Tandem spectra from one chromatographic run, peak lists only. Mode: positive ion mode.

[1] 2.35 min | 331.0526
287.144  999
269.053  268
142.933  148
225.129  97
301.105  66
313.266  53
271.051  50
300.148  46
233.062  37
299.168  31

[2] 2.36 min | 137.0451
95.131  999
119.153  340
91.119  338
94.016  170
108.125  129
120.060  51
96.044  47
118.064  46

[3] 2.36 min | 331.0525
287.122  999
269.079  268
142.979  173
225.102  93
301.197  67
233.029  39
300.042  38
244.166  35
271.113  34
285.149  31

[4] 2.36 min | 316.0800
239.158  999
256.211  345
271.155  345
211.118  299
138.173  297
253.207  289
258.152  243
154.117  221
195.101  187
156.133  165

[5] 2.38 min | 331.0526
287.197  999
269.105  277
142.961  174
225.094  103
301.278  76
300.252  49
233.096  48
271.212  44
273.208  41
197.978  27

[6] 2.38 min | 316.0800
239.183  999
256.211  389
271.185  345
253.225  299
211.132  263
154.172  226
258.166  216
195.117  200
225.179  143
183.134  130

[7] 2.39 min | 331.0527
287.126  999
269.115  316
142.946  158
225.182  113
313.317  61
273.300  61
301.200  54
300.170  48
233.164  39
288.174  34

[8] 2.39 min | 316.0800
239.176  999
256.199  365
271.172  338
253.196  323
258.156  313
211.158  292
154.152  234
195.132  200
156.148  174
183.110  156

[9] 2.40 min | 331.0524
287.176  999
269.096  287
143.017  129
225.183  87
313.282  61
301.127  54
241.220  46
273.130  34
300.209  33
271.090  32

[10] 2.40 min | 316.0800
239.169  999
256.266  384
271.162  354
258.147  334
211.147  329
253.196  301
154.160  230
195.130  175
225.168  170
156.139  164

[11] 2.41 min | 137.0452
95.129  999
110.110  470
93.120  303
120.072  257
121.024  84

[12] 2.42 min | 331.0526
287.188  999
269.083  316
142.932  155
225.117  105
301.162  57
243.153  50
300.210  30
271.180  30
251.143  26
233.229  25

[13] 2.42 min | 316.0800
239.178  999
271.210  354
253.247  312
211.180  307
154.171  234
195.177  195
156.204  157
225.194  155
258.207  131
213.197  100

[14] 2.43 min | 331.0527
287.113  999
269.053  275
142.943  158
225.098  142
271.074  67
301.066  65
241.115  44
314.163  43
313.285  41
243.149  36

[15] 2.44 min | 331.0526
287.115  999
269.085  263
142.970  149
225.136  103
301.190  103
243.188  66
233.138  55
271.151  51
251.197  47
288.225  33

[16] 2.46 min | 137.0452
110.149  999
93.123  487
82.082  177
67.088  167
100.111  161

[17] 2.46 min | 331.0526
287.089  999
269.121  236
225.099  149
142.903  144
270.912  85
301.248  81
313.305  73
233.100  46
273.037  39
288.096  26

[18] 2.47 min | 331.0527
287.147  999
269.134  271
142.969  128
225.110  88
301.194  72
313.332  67
271.086  47
243.103  45
300.219  35
244.180  31

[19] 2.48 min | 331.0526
287.164  999
269.145  211
142.945  202
301.169  78
271.129  63
225.053  62
233.085  48
243.155  40
285.069  34
300.185  28

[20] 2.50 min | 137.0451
119.058  999
109.090  899
120.025  156
93.101  138
122.112  75
92.124  72
89.940  58
72.092  48

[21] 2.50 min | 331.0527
287.134  999
269.183  310
142.947  213
225.144  131
301.191  103
313.367  98
233.071  77
244.100  62
271.154  55
243.036  47

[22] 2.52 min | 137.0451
109.047  999
110.087  456
120.071  265
92.938  173
91.060  43
78.999  38

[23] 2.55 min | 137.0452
119.084  999
109.112  489
120.052  426
69.081  188
94.026  103
83.092  81
69.992  72
111.129  59
67.028  36
91.036  32

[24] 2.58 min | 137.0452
119.104  999
95.114  895
81.089  541
93.016  226
91.087  156

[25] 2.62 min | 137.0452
119.116  999
110.098  645
81.093  629
82.093  446
120.164  440
94.014  310
91.060  228
67.079  68

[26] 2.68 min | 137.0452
119.158  999
109.209  564
93.151  383
95.145  276
111.162  253
110.218  251
120.076  178
91.124  140
81.128  46
66.102  34

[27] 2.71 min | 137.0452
109.092  999
120.038  363
109.979  224
79.017  157
93.006  133
95.108  118
94.092  114
89.894  41

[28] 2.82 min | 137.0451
119.135  999
94.132  278
93.098  180
91.120  83

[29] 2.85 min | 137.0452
119.068  999
109.185  663
110.152  411
120.098  324
95.124  301
93.244  209
111.478  147
91.132  120
81.151  53

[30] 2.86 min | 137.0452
81.113  999
94.010  916
91.107  663
111.109  505
110.052  474

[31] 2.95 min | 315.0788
257.120  999
182.040  598
239.102  182
271.130  75
256.141  71
253.125  70
137.132  67
138.063  59
211.070  53
243.078  45

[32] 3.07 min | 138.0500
110.084  999
119.073  530
120.114  57
106.109  41

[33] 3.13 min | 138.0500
94.075  999
110.096  908
119.015  412
95.084  94
112.110  37

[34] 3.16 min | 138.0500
119.078  999
120.155  187
109.121  177
95.079  118
67.066  28

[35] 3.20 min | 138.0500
110.125  999
94.080  987
119.999  140
111.108  20

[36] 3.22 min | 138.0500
110.059  999
119.119  768
94.113  692
109.131  111
120.109  95
67.093  44

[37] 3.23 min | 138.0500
110.109  999
119.049  377
120.121  70

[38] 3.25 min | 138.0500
94.073  999
110.111  647
119.014  339
109.077  30
120.103  27

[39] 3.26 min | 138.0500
110.143  999
120.028  73
96.119  50
57.041  27
118.108  20

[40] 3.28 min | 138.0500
110.142  999
119.111  619
95.128  90
109.123  45

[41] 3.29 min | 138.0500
110.049  999
94.078  863
119.050  492
120.050  48
100.068  21

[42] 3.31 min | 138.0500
119.139  999
110.201  811
94.116  449
95.106  77
120.219  73
109.455  67

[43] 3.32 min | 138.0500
110.067  999
122.124  28
120.074  24

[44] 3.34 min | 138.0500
110.049  999
119.110  575
94.127  551
120.062  104

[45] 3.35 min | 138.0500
110.146  999
119.061  671
94.162  615
109.209  105
120.219  47
121.521  39

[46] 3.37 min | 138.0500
110.098  999
119.120  984
94.059  697
120.085  100
109.133  62
95.115  32

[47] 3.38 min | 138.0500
110.045  999
94.130  972
119.073  650
120.160  37
82.005  30

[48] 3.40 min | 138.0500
94.078  999
110.100  939
119.098  752
120.091  101
109.127  86
135.105  39
91.036  32

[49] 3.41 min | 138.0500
110.075  999
94.098  651
119.089  464
81.115  59
120.136  53
69.052  30
123.020  27

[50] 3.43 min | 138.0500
110.089  999
119.103  896
94.123  772
120.069  116
94.937  51
81.098  39
96.112  28

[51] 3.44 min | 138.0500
110.091  999
119.142  492
120.131  33
109.140  29

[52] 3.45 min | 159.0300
116.057  999
113.047  493
131.098  414
141.127  376
114.098  184
129.113  116
115.073  104
61.052  93
117.123  66
136.019  55

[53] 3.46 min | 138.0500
110.049  999
94.049  659
119.063  529
120.104  120
84.070  37

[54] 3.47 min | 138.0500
110.102  999
119.064  554
109.048  36
121.160  20

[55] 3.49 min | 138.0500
110.108  999
119.160  779
120.066  167
122.128  48
121.140  46
92.073  42

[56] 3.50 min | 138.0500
110.111  999
119.138  854
94.132  814
120.072  133

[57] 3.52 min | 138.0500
119.113  999
93.124  188
67.943  28

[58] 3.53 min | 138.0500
94.085  999
110.026  805
119.135  644
120.106  143
109.107  24

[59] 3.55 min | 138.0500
110.123  999
119.076  800
94.084  688
120.134  91

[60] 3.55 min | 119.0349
91.075  999
101.048  978
102.059  492
89.018  448
75.074  190
87.032  71
67.036  24

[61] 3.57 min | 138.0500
94.044  999
119.136  692
120.159  25

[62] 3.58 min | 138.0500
94.041  999
110.104  970
120.107  113
121.997  23
107.057  21

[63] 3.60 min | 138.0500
110.037  999
94.020  838
119.065  637
120.109  146
94.951  26

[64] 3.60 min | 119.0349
73.096  999
91.106  854
101.076  831
102.135  344
89.097  254
75.058  140
77.029  23

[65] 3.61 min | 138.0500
94.091  999
110.199  985
119.119  943
109.154  91
120.051  52
95.155  30

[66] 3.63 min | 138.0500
110.039  999
94.045  759
119.077  286
120.007  95

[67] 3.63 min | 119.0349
73.057  999
101.056  998
91.015  908
89.011  445
102.046  302
74.968  193
87.075  65
92.052  55
83.073  44
71.068  31

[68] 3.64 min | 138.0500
94.068  999
110.092  958
119.105  696
120.034  57

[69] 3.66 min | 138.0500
110.139  999
119.062  788
94.132  777
117.159  38

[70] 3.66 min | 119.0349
91.045  999
72.089  806
101.026  789
89.058  407
102.139  376
75.032  222
86.882  137
59.078  81
76.076  43
83.117  35

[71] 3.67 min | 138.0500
110.039  999
119.110  868
94.042  847
120.123  95
79.011  34

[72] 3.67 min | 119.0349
91.066  999
101.007  839
73.033  755
72.102  515
102.127  320
89.049  319
75.016  305
87.015  46

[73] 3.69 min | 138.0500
110.057  999
94.123  705
119.076  613
91.193  40

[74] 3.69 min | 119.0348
73.084  999
91.072  985
101.125  836
102.107  347
89.074  266
74.961  194
59.086  143
87.065  100
76.104  52
84.971  51

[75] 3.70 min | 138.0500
110.066  999
119.159  501
95.100  24

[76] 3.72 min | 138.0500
94.129  999
110.194  745
119.051  525
109.385  114
120.117  36

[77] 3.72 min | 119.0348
101.026  999
73.071  817
91.054  701
89.055  375
102.141  212
75.015  171
100.126  70
92.114  46
87.085  36
61.051  33

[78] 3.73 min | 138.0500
110.111  999
94.033  911
119.134  636
123.930  34

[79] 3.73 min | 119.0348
91.045  999
101.042  801
73.056  725
88.980  352
102.039  221
75.047  212
87.010  48
92.091  33
56.998  31

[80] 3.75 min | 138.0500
119.027  999
110.131  950
121.112  31

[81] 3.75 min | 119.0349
101.022  999
91.080  716
72.077  469
102.092  259
89.064  244
74.939  204
100.101  65
92.013  51
86.939  37
67.076  28

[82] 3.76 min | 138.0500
110.114  999
119.062  843
120.013  113
81.090  47

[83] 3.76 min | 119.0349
91.038  999
73.092  854
100.967  768
72.066  676
102.072  313
89.069  275
74.949  206
87.094  83
58.055  35
104.948  25

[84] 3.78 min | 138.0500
94.055  999
110.122  706
119.116  651
120.106  127
94.958  22

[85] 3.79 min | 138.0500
110.030  999
94.062  941
119.040  549
109.126  59
92.078  57
120.090  49

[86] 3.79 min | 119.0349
101.043  999
91.080  934
89.033  310
75.017  275
88.092  58
61.086  36
100.112  33
76.045  32
92.079  27

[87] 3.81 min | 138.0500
94.131  999
110.155  994
119.147  689
120.175  150
109.167  38

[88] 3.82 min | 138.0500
110.146  999
94.079  618
119.079  356
111.141  33

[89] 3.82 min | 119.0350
73.055  999
101.035  989
88.961  435
75.031  300
87.069  68
61.089  39
58.061  30
103.123  25
105.056  22

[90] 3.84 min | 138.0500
94.106  999
119.055  844
110.078  810
109.122  28
120.138  26

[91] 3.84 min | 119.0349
91.075  999
73.067  749
101.005  671
72.048  418
89.024  305
102.110  299
75.056  195
57.016  36
76.099  33
87.024  28

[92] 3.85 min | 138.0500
110.075  999
119.062  603
94.075  507
120.107  54
95.992  34
95.043  23

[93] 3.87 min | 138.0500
110.122  999
94.067  661
119.101  301
120.136  132

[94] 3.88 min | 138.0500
110.057  999
94.060  963
119.019  625
120.154  281
109.121  94
82.006  22

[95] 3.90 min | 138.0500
94.099  999
110.117  712
119.107  590
120.112  96
81.042  66
84.019  24

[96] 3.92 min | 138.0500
110.122  999
94.081  815
119.056  549
109.142  154
120.109  55

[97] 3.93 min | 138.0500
110.068  999
94.061  886
119.161  839
120.962  28
111.130  22
107.129  22

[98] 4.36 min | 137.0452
119.032  999
120.137  105
91.114  88
107.113  39

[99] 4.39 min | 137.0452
118.995  999
109.017  274
91.070  114
93.124  57

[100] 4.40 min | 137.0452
118.997  999
109.062  241
120.057  132
91.072  117
95.102  111
110.144  51
93.084  44

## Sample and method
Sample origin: Homo sapiens
MS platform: LTQ Orbitrap Velos (Thermo Scientific)
Sample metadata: material: maternal plasma
Data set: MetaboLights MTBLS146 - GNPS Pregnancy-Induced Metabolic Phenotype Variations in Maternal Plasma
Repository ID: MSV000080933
